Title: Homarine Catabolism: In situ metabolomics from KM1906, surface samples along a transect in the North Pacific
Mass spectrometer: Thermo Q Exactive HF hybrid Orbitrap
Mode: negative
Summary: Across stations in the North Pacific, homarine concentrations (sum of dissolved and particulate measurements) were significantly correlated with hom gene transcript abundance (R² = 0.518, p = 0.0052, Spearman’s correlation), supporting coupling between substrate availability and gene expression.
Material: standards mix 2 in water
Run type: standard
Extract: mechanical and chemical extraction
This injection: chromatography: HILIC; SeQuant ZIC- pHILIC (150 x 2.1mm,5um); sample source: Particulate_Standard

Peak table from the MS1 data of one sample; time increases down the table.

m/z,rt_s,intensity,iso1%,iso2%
225.089,1236,7.4e4,-,-
151.039,1236,6.9e4,-,-
71.013,1236,6.9e4,-,-
168.948,1236,5.1e4,-,-
90.009,1237,3.8e5,-,-
159.067,1237,3.6e5,-,-
133.051,1237,3.5e5,-,-
66.009,1237,3.3e5,-,-
61.017,1237,3.0e5,-,-
187.062,1237,2.2e5,-,-
152.046,1237,2.2e5,-,-
212.240,1237,1.3e5,-,-
183.067,1237,1.1e5,-,-
158.035,1237,1.0e5,-,-
200.057,1237,1.0e5,-,-
191.057,1237,9.6e4,-,-
185.083,1237,9.3e4,-,-
176.046,1237,8.9e4,-,-
158.046,1237,8.7e4,-,-
210.078,1237,8.4e4,-,-
205.073,1237,8.4e4,-,-
151.062,1237,7.7e4,-,-
135.067,1237,7.6e4,-,-
104.024,1237,6.8e4,-,-
151.050,1237,6.6e4,-,-
115.029,1237,6.3e4,-,-
177.041,1237,6.1e4,-,-
137.046,1237,5.6e4,-,-
176.082,1237,5.5e4,-,-
76.003,1237,5.4e4,-,-
94.931,1237,5.0e4,-,-
111.055,1238,2.2e5,-,-
75.008,1238,1.3e5,-,-
123.881,1238,4.1e4,-,-
188.954,1239,8.8e4,-,-
107.037,1239,8.0e4,-,-
232.084,1239,4.6e4,-,-
116.019,1240,5.5e4,-,-
74.958,1240,4.4e4,-,-
214.934,1241,8.0e4,-,-
264.943,1241,6.7e4,-,-
135.035,1241,5.1e4,-,-
94.004,1242,1.3e5,-,-
251.921,1242,4.7e4,-,-
194.970,1243,7.0e4,-,-
61.036,1243,6.9e4,-,-
129.030,1243,6.1e4,-,-
212.131,1243,9.7e4,-,-
261.913,1243,6.6e4,-,-
76.987,1244,5.4e4,-,-
174.974,1245,9.8e4,-,-
166.952,1245,7.8e4,-,-
215.082,1245,4.4e4,-,-
212.235,1247,2.0e5,-,-
212.016,1247,9.3e4,-,-
232.931,1247,9.1e4,-,-
154.061,1247,6.4e4,-,-
241.923,1247,6.4e4,-,-
108.019,1248,3.6e5,-,-
65.997,1248,3.1e5,-,-
125.035,1248,2.5e5,-,-
111.019,1248,2.0e5,-,-
188.057,1248,1.0e5,-,-
119.060,1248,7.8e4,-,-
132.019,1248,6.0e4,-,-
146.024,1248,5.6e4,-,-
108.056,1249,1.1e5,-,-
112.039,1249,1.0e5,-,-
225.089,1249,9.0e4,-,-
80.011,1249,6.9e4,-,-
204.089,1249,6.8e4,-,-
143.035,1249,4.5e4,-,-
156.000,1250,1.4e5,-,-
116.949,1250,7.5e4,-,-
76.997,1250,7.5e4,-,-
283.630,1251,5.2e4,-,-
63.961,1251,5.0e4,-,-
135.030,1252,1.0e5,-,-
129.055,1252,8.9e4,-,-
142.040,1252,6.1e4,-,-
203.093,1253,7.3e4,-,-
203.057,1253,4.0e4,-,-
196.062,1254,6.9e4,-,-
115.029,1254,6.2e4,-,-
190.061,1254,4.6e4,-,-
159.030,1255,7.6e4,-,-
200.057,1255,7.2e4,-,-
151.062,1255,7.0e4,-,-
135.067,1255,6.7e4,-,-
162.030,1255,5.1e4,-,-
176.057,1255,5.0e4,-,-
229.084,1255,4.3e4,-,-
176.046,1256,6.7e4,-,-
238.892,1256,5.3e4,-,-
143.071,1256,5.2e4,-,-
220.945,1257,8.2e4,-,-
173.977,1257,6.6e4,-,-
165.041,1258,5.8e4,-,-
134.985,1259,6.0e4,-,-
61.115,1260,1.3e5,-,-
227.019,1260,9.2e4,-,-
212.240,1260,8.4e4,-,-
272.883,1260,8.4e4,-,-
158.126,1260,4.7e4,-,-
157.011,1261,7.9e4,-,-
230.967,1261,6.8e4,-,-
227.023,1262,1.1e5,-,-
192.951,1262,7.2e4,-,-
156.000,1263,1.3e5,-,-
87.044,1264,2.8e5,-,-
132.019,1264,7.7e4,-,-
155.946,1264,7.0e4,-,-
195.906,1264,6.8e4,-,-
152.035,1264,5.2e4,-,-
80.011,1266,7.0e4,-,-
168.948,1266,4.8e4,-,-
146.054,1266,4.6e4,-,-
272.925,1267,1.0e5,-,-
76.997,1267,6.4e4,-,-
71.013,1268,5.9e4,-,-
78.918,1271,8.4e4,-,-
212.017,1271,9.4e4,-,-
61.001,1272,1.6e5,-,-
164.939,1272,8.0e4,-,-
242.105,1272,5.9e4,-,-
149.054,1272,5.0e4,-,-
87.019,1272,4.7e4,-,-
230.955,1272,4.6e4,-,-
133.059,1274,1.1e5,-,-
158.035,1274,9.0e4,-,-
177.041,1274,8.7e4,-,-
112.998,1274,6.9e4,-,-
147.056,1274,4.3e4,-,-
110.043,1275,1.4e5,-,-
158.046,1275,1.3e5,-,-
219.088,1275,8.7e4,-,-
76.987,1275,6.1e4,-,-
93.045,1275,5.9e4,-,-
123.030,1275,5.6e4,-,-
190.062,1275,4.9e4,-,-
123.890,1275,4.6e4,-,-
115.003,1276,5.7e4,-,-
185.083,1277,1.1e5,-,-
243.100,1277,9.2e4,-,-
225.089,1277,9.1e4,-,-
76.003,1277,8.5e4,-,-
185.046,1277,7.0e4,-,-
74.024,1278,1.6e5,-,-
98.035,1278,1.4e5,-,-
153.030,1278,6.8e4,-,-
155.045,1278,6.5e4,-,-
141.066,1278,5.9e4,-,-
117.928,1278,5.2e4,-,-
178.073,1278,4.6e4,-,-
107.037,1279,8.6e4,-,-
228.933,1279,7.0e4,-,-
61.036,1279,6.6e4,-,-
116.034,1279,4.5e4,-,-
137.071,1279,3.5e4,-,-
134.985,1280,5.9e4,-,-
162.078,1281,9.9e4,-,-
84.027,1281,7.1e4,-,-
141.030,1281,6.9e4,-,-
169.051,1281,6.2e4,-,-
102.027,1281,5.2e4,-,-
167.057,1281,5.0e4,-,-
180.077,1281,1.0e5,-,-
174.078,1281,9.3e4,-,-
195.947,1281,8.7e4,-,-
158.016,1281,6.3e4,-,-
264.412,1281,6.1e4,-,-
232.084,1281,5.4e4,-,-
206.163,1281,5.0e4,-,-
146.055,1282,7.7e4,-,-
61.001,1283,1.6e5,-,-
230.967,1283,6.7e4,-,-
168.077,1283,6.0e4,-,-
156.041,1283,4.3e4,-,-
140.046,1284,2.6e5,-,-
152.046,1284,2.5e5,-,-
111.019,1284,2.5e5,-,-
176.082,1284,1.2e5,-,-
135.019,1284,1.2e5,-,-
196.062,1284,1.1e5,-,-
227.021,1284,1.0e5,-,-
154.061,1284,1.0e5,-,-
126.030,1284,9.0e4,-,-
100.003,1284,8.1e4,-,-
217.073,1284,8.0e4,-,-
241.085,1284,7.3e4,-,-
230.105,1284,6.9e4,-,-
129.030,1284,6.8e4,-,-
244.084,1284,6.5e4,-,-
194.970,1284,5.9e4,-,-
115.050,1284,5.3e4,-,-
144.020,1284,5.1e4,-,-
212.017,1285,9.0e4,-,-
173.977,1285,8.0e4,-,-
162.030,1285,7.3e4,-,-
199.073,1285,6.9e4,-,-
165.019,1287,6.1e4,-,-
218.068,1287,5.6e4,-,-
107.049,1287,4.0e4,-,-
211.074,1288,7.4e4,-,-
168.041,1288,6.8e4,-,-
96.044,1288,4.1e4,-,-
227.025,1289,1.0e5,-,-
156.908,1289,6.8e4,-,-
258.944,1289,6.2e4,-,-
94.931,1289,4.4e4,-,-
176.057,1290,7.0e4,-,-
116.949,1290,6.1e4,-,-
263.912,1290,9.5e4,-,-
288.958,1290,5.7e4,-,-
78.918,1290,4.7e4,-,-
123.938,1291,4.8e4,-,-
134.984,1292,5.6e4,-,-
238.892,1294,6.1e4,-,-
146.024,1294,5.3e4,-,-
76.997,1295,6.3e4,-,-
222.930,1296,1.0e5,-,-
61.036,1296,6.4e4,-,-
123.894,1296,4.4e4,-,-
141.000,1297,1.7e5,-,-
156.000,1297,1.4e5,-,-
212.241,1297,7.9e4,-,-
166.952,1297,5.9e4,-,-
80.916,1298,3.1e5,-,-
78.918,1298,3.1e5,-,-
141.030,1298,1.1e5,-,-
172.051,1298,8.6e4,-,-
94.040,1298,8.5e4,-,-
168.077,1298,7.6e4,-,-
94.931,1298,4.8e4,-,-
136.978,1299,7.5e4,-,-
263.912,1299,5.5e4,-,-
143.071,1300,8.3e4,-,-
122.071,1300,8.0e4,-,-
80.011,1300,6.8e4,-,-
93.017,1300,6.7e4,-,-
172.007,1300,5.1e4,-,-
180.958,1300,8.6e4,-,-
115.003,1300,5.3e4,-,-
68.024,1300,4.1e4,-,-
125.071,1301,5.2e4,-,-
241.085,1302,7.0e4,-,-
211.063,1302,6.9e4,-,-
141.965,1302,5.3e4,-,-
122.024,1302,5.1e4,-,-
238.892,1303,5.1e4,-,-
168.041,1304,1.0e5,-,-
212.017,1304,8.8e4,-,-
112.998,1305,8.7e4,-,-
120.019,1306,2.2e5,-,-
161.083,1306,1.6e5,-,-
112.039,1306,1.3e5,-,-
244.084,1306,6.8e4,-,-
136.978,1306,6.2e4,-,-
174.078,1307,1.2e5,-,-
115.029,1307,1.0e5,-,-
84.044,1307,8.7e4,-,-
188.094,1307,7.5e4,-,-
226.074,1307,7.1e4,-,-
99.055,1307,6.3e4,-,-
131.043,1307,5.3e4,-,-
195.947,1308,9.7e4,-,-
214.934,1308,7.2e4,-,-
134.985,1309,7.1e4,-,-
133.059,1310,1.7e5,-,-
227.026,1310,1.3e5,-,-
93.020,1311,6.9e4,-,-
211.063,1311,5.6e4,-,-
123.898,1311,4.1e4,-,-
61.002,1312,1.4e5,-,-
174.974,1312,9.6e4,-,-
215.068,1312,6.8e4,-,-
115.003,1312,6.0e4,-,-
89.980,1312,4.9e4,-,-
170.046,1312,4.9e4,-,-
104.024,1313,1.8e5,-,-
135.019,1313,1.4e5,-,-
137.054,1313,1.1e5,-,-
126.030,1313,1.1e5,-,-
172.051,1313,1.1e5,-,-
153.030,1313,1.0e5,-,-
115.014,1313,9.5e4,-,-
123.038,1313,9.2e4,-,-
149.054,1313,8.3e4,-,-
156.041,1313,8.2e4,-,-
128.034,1313,7.7e4,-,-
112.003,1313,7.5e4,-,-
199.073,1313,6.9e4,-,-
194.057,1313,6.7e4,-,-
96.044,1313,5.3e4,-,-
61.027,1313,5.1e4,-,-
180.077,1314,8.3e4,-,-
85.003,1314,7.3e4,-,-
148.112,1314,6.9e4,-,-
142.962,1314,5.5e4,-,-
76.003,1315,2.1e5,-,-
146.055,1315,1.2e5,-,-
100.003,1315,1.1e5,-,-
226.073,1315,1.1e5,-,-
129.030,1315,1.0e5,-,-
211.074,1315,1.0e5,-,-
122.054,1315,8.3e4,-,-
94.040,1315,8.2e4,-,-
147.056,1315,8.1e4,-,-
119.035,1315,7.8e4,-,-
155.045,1315,7.5e4,-,-
259.095,1315,6.7e4,-,-
217.073,1316,7.9e4,-,-
143.071,1316,7.1e4,-,-
